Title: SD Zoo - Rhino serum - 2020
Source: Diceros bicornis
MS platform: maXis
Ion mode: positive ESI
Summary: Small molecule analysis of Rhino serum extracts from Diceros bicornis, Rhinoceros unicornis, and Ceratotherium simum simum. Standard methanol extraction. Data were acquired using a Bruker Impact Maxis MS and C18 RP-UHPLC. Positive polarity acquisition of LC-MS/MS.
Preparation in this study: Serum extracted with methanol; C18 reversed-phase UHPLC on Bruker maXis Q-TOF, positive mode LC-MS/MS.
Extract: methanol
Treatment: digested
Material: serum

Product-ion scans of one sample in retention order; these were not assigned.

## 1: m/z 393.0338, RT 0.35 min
mz = np.array([110.9731,128.9867,138.9715,156.9806,174.9913,176.9926,178.9857,190.9620,193.0018,194.0050,211.0134,256.9961,275.0059,276.0070,293.0192,294.0295])
rel_int = np.array([3,3,6,82,100,4,3,4,55,6,13,7,33,3,14,3])

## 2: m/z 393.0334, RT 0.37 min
mz = np.array([138.9705,156.9819,174.9917,190.9649,193.0012,211.0128,234.0296,256.9936,275.0071,293.0239])
rel_int = np.array([11,83,100,8,71,7,6,7,29,9])

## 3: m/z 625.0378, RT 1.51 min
mz = np.array([393.9706,415.9719,455.9885,475.9925,477.9904,540.0057,558.0178,622.0287,623.0320])
rel_int = np.array([3,2,3,3,5,13,5,100,19])

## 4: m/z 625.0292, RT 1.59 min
mz = np.array([393.9709,455.9874,475.9964,477.9893,540.0067,558.0161,622.0289,623.0324])
rel_int = np.array([3,2,2,5,12,4,100,17])

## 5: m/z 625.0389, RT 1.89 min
mz = np.array([393.9697,455.9884,475.9955,477.9908,540.0073,558.0176,622.0288,623.0315])
rel_int = np.array([3,3,2,4,12,4,100,19])

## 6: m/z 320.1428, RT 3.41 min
mz = np.array([93.0705,95.0532,111.0822,156.1013,163.0323,164.0406,165.0488,166.0498,167.0437,285.1095,302.1310,303.1131,320.1413])
rel_int = np.array([9,5,7,6,5,30,100,7,7,6,15,10,23])

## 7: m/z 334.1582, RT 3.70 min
mz = np.array([79.0555,107.0850,133.0725,135.0806,164.0397,165.0476,166.0486,167.0431,299.1214,316.1469,317.1301,318.1335,334.1580])
rel_int = np.array([2,2,2,2,69,100,12,3,8,21,35,8,36])

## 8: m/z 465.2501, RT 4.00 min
mz = np.array([302.0793,463.1889,465.2489])
rel_int = np.array([2,2,100])

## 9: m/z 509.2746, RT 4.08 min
mz = np.array([137.0575,165.0466,175.0744,204.0459,235.0810,252.0949,265.0929,277.0820,283.0426,284.0613,284.1007,285.0654,295.0938,296.1055,297.0718,297.1072,459.1372,477.1479,489.1464,507.1531,507.2805,509.2767])
rel_int = np.array([3,5,3,2,2,3,3,4,3,14,4,4,3,4,6,3,7,4,5,7,3,100])

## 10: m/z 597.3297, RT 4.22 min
mz = np.array([175.0763,410.0905,597.3304])
rel_int = np.array([6,5,100])

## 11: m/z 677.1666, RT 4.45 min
mz = np.array([492.1192,505.1288,532.1212,533.1263,547.1246,561.1202,564.1040,564.1550,565.1476,591.1361,593.1428,594.1474,617.1315,619.1261,620.1321,621.1290,623.1246,624.1271,649.1557,650.1666,675.1794,677.1659])
rel_int = np.array([8,6,5,4,4,8,5,4,5,8,5,5,6,100,40,14,30,12,5,4,4,13])

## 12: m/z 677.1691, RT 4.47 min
mz = np.array([492.1295,505.1348,532.1134,533.1228,557.1382,561.1256,564.1180,565.1649,575.1301,591.1246,592.1352,604.1465,617.1234,618.1349,619.1284,620.1292,621.1406,622.1498,623.1244,624.1295,625.1317,649.1693])
rel_int = np.array([6,5,6,10,5,6,4,8,4,12,9,4,5,4,100,41,21,4,26,9,4,4])

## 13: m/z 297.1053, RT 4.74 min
mz = np.array([81.0701,105.0709,106.0720,107.0775,121.1009,123.1185,132.0663,133.0671,159.0077,163.0328,164.0420,165.0472,166.0507,167.0429,167.1066,175.1113,179.0665,279.0752])
rel_int = np.array([3,30,4,5,4,5,4,5,4,4,10,100,14,6,3,3,4,3])

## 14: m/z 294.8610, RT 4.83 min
mz = np.array([159.0412,210.0788,239.0622,259.0674,264.0502,265.0522,277.0744,279.0738,280.0775])
rel_int = np.array([2,3,5,8,23,2,3,100,10])

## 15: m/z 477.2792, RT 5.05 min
mz = np.array([97.0622,123.0803,155.1039,165.0471,166.0528,295.2309,459.2603,475.2427,477.2773])
rel_int = np.array([5,6,5,100,5,6,13,5,63])

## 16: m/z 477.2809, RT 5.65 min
mz = np.array([93.0696,107.0555,139.1138,165.0479,166.0487,167.0421,193.1258,440.3054,459.2628,475.2626,477.2749])
rel_int = np.array([5,4,7,100,8,8,5,5,17,29,7])

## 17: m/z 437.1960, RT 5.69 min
mz = np.array([123.1157,157.0158,161.1344,163.0744,165.0449,256.9950,267.1173,303.1228,376.2574,437.1929])
rel_int = np.array([8,5,5,5,7,5,6,7,11,100])

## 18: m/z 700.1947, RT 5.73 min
mz = np.array([437.1948,438.1965,497.1392,499.1437,526.1539,527.1642,543.1378,556.1411,557.1440,558.1520,570.1518,571.1503,585.1700,586.1737,615.1529,616.1723,617.1785,629.1575,630.1717,643.1749,644.1840,700.1979])
rel_int = np.array([100,30,7,5,6,6,7,21,13,8,18,6,18,6,10,16,17,32,23,17,7,6])

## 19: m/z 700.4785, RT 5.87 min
mz = np.array([195.1034,268.2612,269.2728,286.2750,295.1395,437.1927,438.1915,439.1987,526.1489,556.1509,557.1415,558.1571,570.1566,585.1727,586.1546,616.1784,628.1702,629.1604,630.1660,643.1984])
rel_int = np.array([6,54,11,8,5,100,19,9,5,9,8,9,8,9,5,10,6,8,7,5])

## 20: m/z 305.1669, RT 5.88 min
mz = np.array([132.0675,133.0741,163.0312,164.0404,165.0473,166.0497,167.0446,305.1671])
rel_int = np.array([4,4,11,100,97,11,3,39])

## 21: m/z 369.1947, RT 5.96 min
mz = np.array([58.9647,121.0667,123.1065,133.0674,136.0226,137.0572,163.0301,164.0390,165.0485,166.0392,191.1446,197.0743,237.1042,257.0733,313.1350,314.1359,315.1361,369.1976])
rel_int = np.array([3,7,4,4,4,4,27,13,4,3,8,4,5,4,35,7,5,100])

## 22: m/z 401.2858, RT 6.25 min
mz = np.array([123.0416,135.1186,165.0501,177.0177,179.1045,264.2677,265.2697,282.2727,283.2821,401.2853])
rel_int = np.array([3,3,3,3,3,28,5,5,3,100])

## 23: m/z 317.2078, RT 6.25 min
mz = np.array([81.0711,105.0681,119.0858,147.0792,163.0290,164.0396,165.0471,176.0639,187.1109,199.1086,204.0996,213.1243,243.2058,315.1988])
rel_int = np.array([6,8,5,10,11,84,100,6,23,8,8,5,6,5])

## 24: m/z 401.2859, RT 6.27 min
mz = np.array([82.0666,95.0865,98.9790,123.1199,165.0489,264.2671,265.2670,271.0759,282.2780,401.2850])
rel_int = np.array([4,2,2,2,3,31,6,2,3,100])

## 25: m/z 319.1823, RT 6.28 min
mz = np.array([81.0715,93.0689,132.0718,163.0279,164.0397,165.0457,166.0490,319.1801])
rel_int = np.array([8,5,6,6,100,98,6,57])

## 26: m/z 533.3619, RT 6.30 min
mz = np.array([181.0807,249.1101,357.1473,499.2765,531.3101,533.3631])
rel_int = np.array([1,1,1,2,14,100])

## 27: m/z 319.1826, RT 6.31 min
mz = np.array([109.1012,157.0165,163.0305,164.0393,165.0468,166.0466,319.1813])
rel_int = np.array([5,4,5,58,100,8,53])

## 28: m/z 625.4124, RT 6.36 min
mz = np.array([393.9676,455.9858,475.9929,477.9881,540.0035,541.0052,558.0176,622.0253,623.0276])
rel_int = np.array([3,3,3,4,13,2,4,100,25])

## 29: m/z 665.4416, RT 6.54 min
mz = np.array([283.1165,506.3271,665.4364])
rel_int = np.array([6,5,100])

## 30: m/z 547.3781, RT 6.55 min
mz = np.array([101.0610,121.1002,123.0404,165.0470,196.9742,449.2200,545.3216,547.3779])
rel_int = np.array([6,7,5,6,5,4,5,100])

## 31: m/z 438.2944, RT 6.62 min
mz = np.array([84.0797,95.0845,98.9894,121.1019,155.0087,198.0554,253.1024,266.2822,267.2827,275.1515,284.2916,285.2977,364.2580,384.3231,420.2896,438.2992])
rel_int = np.array([4,2,2,2,7,3,2,100,24,3,24,9,6,2,5,6])

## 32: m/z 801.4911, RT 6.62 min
mz = np.array([123.0423,237.1064,311.1491,801.4924])
rel_int = np.array([1,1,1,100])

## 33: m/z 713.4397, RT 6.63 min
mz = np.array([710.4539,713.4389])
rel_int = np.array([1,100])

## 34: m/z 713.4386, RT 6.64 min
mz = np.array([713.4391])
rel_int = np.array([100])

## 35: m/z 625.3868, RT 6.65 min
mz = np.array([393.9655,413.9754,415.9692,455.9830,475.9889,477.9848,540.0030,541.0057,558.0106,622.0236,623.0258,625.3881])
rel_int = np.array([2,1,1,2,1,3,8,2,3,70,16,100])

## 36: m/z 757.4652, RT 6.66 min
mz = np.array([757.2952,757.4656])
rel_int = np.array([1,100])

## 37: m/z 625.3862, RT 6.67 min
mz = np.array([393.9666,413.9712,455.9814,475.9901,477.9845,540.0006,541.0049,558.0090,622.0221,623.0272,625.3864])
rel_int = np.array([4,2,3,3,5,12,3,3,91,20,100])

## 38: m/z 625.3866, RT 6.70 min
mz = np.array([393.9666,413.9735,455.9828,475.9901,477.9842,540.0013,541.0057,558.0135,622.0219,623.0251,625.3875])
rel_int = np.array([3,3,2,3,5,13,2,4,100,23,33])

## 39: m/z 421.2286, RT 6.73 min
mz = np.array([120.9663,141.0868,146.9799,149.0203,165.0454,203.0421,221.0531,235.1255,257.2201,321.1386,322.1418,323.1462,341.2627,342.2650,351.1821,365.1479,419.1795,421.2286])
rel_int = np.array([8,6,63,17,9,18,38,6,7,96,15,7,8,7,8,6,56,100])

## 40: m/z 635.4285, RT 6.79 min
mz = np.array([175.0254,196.1045,295.1386,335.1873,343.2207,371.1628,635.4258])
rel_int = np.array([4,4,4,4,6,9,100])

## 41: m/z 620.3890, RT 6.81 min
mz = np.array([125.9906,287.9442,289.9403,291.9338,311.9449,329.9548,331.9487,333.9480,351.9561,353.9510,393.9662,413.9741,415.9684,455.9833,457.9782,475.9895,477.9839,540.0007,541.0057,558.0098,559.0197,620.3887])
rel_int = np.array([5,8,8,4,5,5,12,4,10,6,23,20,15,21,6,23,36,100,12,34,5,14])

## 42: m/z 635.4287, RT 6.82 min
mz = np.array([80.9461,89.0576,123.0383,235.1353,295.1434,311.1414,339.1561,371.1533,633.3474,635.4288])
rel_int = np.array([7,7,7,6,8,6,11,7,8,100])

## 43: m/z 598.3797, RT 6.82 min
mz = np.array([89.0590,123.0405,133.0847,139.0059,147.0989,181.0819,191.0665,209.0757,295.1475,311.1343,371.1609,598.3730])
rel_int = np.array([6,7,9,5,6,7,5,9,11,4,5,100])

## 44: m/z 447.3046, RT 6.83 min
mz = np.array([95.0828,99.0441,123.0388,133.1014,145.0989,147.1166,159.1158,161.1313,165.0477,173.1296,195.0963,202.9601,220.9691,235.1275,253.1915,255.2081,256.2114,273.2186,274.2207,419.1734,430.3235,447.3064])
rel_int = np.array([3,4,4,4,6,14,8,38,12,9,4,6,9,3,3,73,20,100,19,7,4,6])

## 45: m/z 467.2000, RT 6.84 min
mz = np.array([165.0494,168.0408,179.0659,198.9624,209.0766,224.9436,235.1289,242.9511,264.2650,289.1718,292.3019,293.3009,295.1475,311.0870,312.0934,355.0774,356.0801,385.2878,419.1770,451.2778,465.2360,467.1982])
rel_int = np.array([10,7,8,63,7,5,7,55,5,6,18,15,7,63,6,84,13,11,6,10,9,100])

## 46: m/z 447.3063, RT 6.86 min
mz = np.array([99.0440,107.0824,121.1001,133.0994,135.1153,145.1000,147.1153,148.1192,159.1152,161.1310,162.1338,163.1100,165.0470,173.1298,199.1455,213.1617,255.2083,256.2115,273.2181,274.2214,275.2217,447.3091])
rel_int = np.array([6,2,3,4,4,5,14,3,9,41,3,5,7,6,3,2,90,21,100,20,3,5])

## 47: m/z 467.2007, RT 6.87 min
mz = np.array([109.0971,135.1170,139.0045,161.1301,168.0349,179.0679,193.0805,195.0993,198.9618,242.9531,255.2119,264.2659,292.2938,295.1492,311.0877,355.0744,419.1790,423.2791,451.2792,465.2437,465.2809,467.2011])
rel_int = np.array([13,8,9,7,7,35,9,10,85,41,8,10,11,10,39,69,8,10,25,9,9,100])

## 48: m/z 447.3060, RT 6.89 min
mz = np.array([99.0431,109.1008,121.0994,133.0998,145.1009,147.1150,149.1316,159.1153,161.1308,162.1331,163.1107,165.0457,173.1296,199.1444,255.2077,256.2111,273.2178,274.2213,275.2269,419.1726,429.2926,447.3044])
rel_int = np.array([2,2,4,4,4,16,2,14,36,5,3,5,12,4,90,22,100,23,2,2,3,6])

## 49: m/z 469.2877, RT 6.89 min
mz = np.array([133.0992,159.1143,165.0465,179.0668,198.9627,237.1068,242.9486,311.0829,355.0747,356.0846,437.2169,451.2754,467.1958,469.2866])
rel_int = np.array([4,4,4,15,15,7,9,10,10,5,4,17,10,100])

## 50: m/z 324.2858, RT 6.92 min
mz = np.array([82.0652,107.0855,109.0966,179.0655,252.2660,253.2682,264.2660,265.2674,282.2776])
rel_int = np.array([4,2,2,3,12,2,100,18,4])

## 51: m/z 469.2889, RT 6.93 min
mz = np.array([93.0700,123.0404,123.0819,139.0741,198.9595,209.0752,242.9525,269.0318,309.1609,452.2836,467.2038,469.2863])
rel_int = np.array([16,22,17,16,57,16,22,17,16,16,25,100])

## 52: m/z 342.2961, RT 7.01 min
mz = np.array([82.0650,252.2656,264.2653,265.2686,282.2757])
rel_int = np.array([3,12,100,19,3])

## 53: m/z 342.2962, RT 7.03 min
mz = np.array([82.0647,252.2654,264.2650,265.2686,266.2713,282.2747])
rel_int = np.array([3,11,100,17,2,4])

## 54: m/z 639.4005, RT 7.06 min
mz = np.array([123.0395,129.0901,147.0997,181.0798,183.0608,205.1434,296.1424,639.3997])
rel_int = np.array([2,1,1,1,1,1,1,100])

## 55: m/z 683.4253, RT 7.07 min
mz = np.array([75.0283,89.0580,103.0739,123.0391,129.0897,133.0835,137.0548,143.1037,177.1086,191.1268,235.1284,237.1080,264.2640,265.2685,283.1096,324.2839,364.2735,385.1816,679.9433,680.4292,683.4274])
rel_int = np.array([3,4,3,3,3,8,4,3,8,4,3,3,6,3,3,3,3,4,6,8,100])

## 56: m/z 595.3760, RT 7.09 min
mz = np.array([89.0583,103.0748,123.0370,143.1031,147.0969,195.0925,205.1425,216.0954,237.1089,293.1750,329.1874,593.2844,595.3731])
rel_int = np.array([3,1,1,2,2,2,2,2,3,2,2,2,100])

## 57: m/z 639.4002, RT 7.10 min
mz = np.array([89.0587,123.0434,129.0904,133.0838,139.0067,171.0964,211.0882,255.1138,342.2005,345.2400,353.1805,364.2774,605.3761,639.3995])
rel_int = np.array([5,4,9,3,3,3,3,3,3,4,3,4,5,100])

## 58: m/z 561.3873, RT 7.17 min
mz = np.array([80.9460,133.0826,143.1043,171.1021,186.0864,191.1260,219.1729,385.1749,485.2589,487.2940,499.2300,513.2528,514.2558,541.2554,561.3862])
rel_int = np.array([5,4,4,4,4,4,4,7,5,4,4,10,7,5,100])

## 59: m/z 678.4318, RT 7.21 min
mz = np.array([85.0642,89.0602,123.0414,133.0840,147.1033,323.1365,369.1733,373.2206,675.0988,675.4227,675.7394,678.4291])
rel_int = np.array([3,5,3,4,3,2,3,5,4,7,3,100])

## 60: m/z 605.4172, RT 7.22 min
mz = np.array([89.0597,143.1037,181.0772,213.1053,235.1404,237.1109,574.2932,587.3320,602.0401,602.3666,603.4007,605.4153])
rel_int = np.array([4,2,2,2,2,2,2,2,3,4,2,100])

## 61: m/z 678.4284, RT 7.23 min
mz = np.array([87.0443,133.0851,135.1179,173.1143,178.1052,179.1041,197.0795,235.1289,341.1502,343.2157,373.2207,385.1763,675.4394,676.4035,678.4278])
rel_int = np.array([4,10,3,5,4,4,4,3,4,3,4,6,4,4,100])

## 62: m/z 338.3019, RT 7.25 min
mz = np.array([82.0648,111.1150,125.0969,135.1151,235.1252,266.2822,278.2823,279.2873])
rel_int = np.array([10,7,4,6,6,14,100,24])

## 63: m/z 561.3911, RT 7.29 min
mz = np.array([89.0572,123.0422,129.0924,133.0866,161.0947,209.0809,223.0899,485.2684,495.2512,513.2639,514.2704,521.3113,541.2538,542.2612,561.3939])
rel_int = np.array([5,4,4,4,4,5,4,4,4,18,8,4,6,4,100])
